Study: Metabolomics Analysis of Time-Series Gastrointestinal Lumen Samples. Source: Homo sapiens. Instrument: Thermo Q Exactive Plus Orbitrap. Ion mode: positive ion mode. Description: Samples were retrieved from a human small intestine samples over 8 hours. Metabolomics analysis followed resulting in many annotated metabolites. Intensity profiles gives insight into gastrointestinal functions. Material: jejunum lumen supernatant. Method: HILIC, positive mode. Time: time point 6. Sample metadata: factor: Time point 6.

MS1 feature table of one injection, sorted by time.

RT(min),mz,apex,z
0.05,142.0038,1.8e5,-
0.05,198.1814,2.6e5,-
0.06,60.0447,9.2e5,-
0.06,77.0387,1.6e6,-
0.07,123.0999,7.7e5,-
0.08,124.0871,2.8e5,-
0.09,60.0447,8.6e5,-
0.10,214.0349,5.3e5,-
0.11,61.0399,5.8e5,-
0.11,142.0039,1.6e5,-
0.11,101.0792,6.0e5,-
0.11,135.1017,6.6e5,1
0.12,60.0447,9.0e5,-
0.15,135.1018,7.4e5,-
0.16,60.0447,8.4e5,-
0.16,214.1491,5.8e5,-
0.17,77.0386,1.9e6,-
0.17,88.1122,8.6e5,-
0.19,214.0338,6.7e5,-
0.19,214.0306,4.6e5,-
0.20,61.0399,6.4e5,-
0.20,101.0792,6.0e5,-
0.20,119.0687,3.2e5,-
0.21,60.0447,9.3e5,1
0.21,214.1455,5.8e5,-
0.24,88.1122,8.5e5,-
0.24,214.1484,6.4e5,-
0.24,198.1770,2.0e5,-
0.25,101.0793,5.9e5,-
0.25,214.0300,5.1e5,-
0.26,144.9824,1.0e6,-
0.27,142.0040,2.2e5,-
0.27,214.1459,5.9e5,-
0.27,89.0792,1.8e5,-
0.28,214.0309,6.8e5,-
0.28,61.0399,5.7e5,-
0.28,88.1122,8.8e5,-
0.30,214.0351,5.3e5,-
0.32,61.0399,6.3e5,-
0.32,88.1122,8.9e5,-
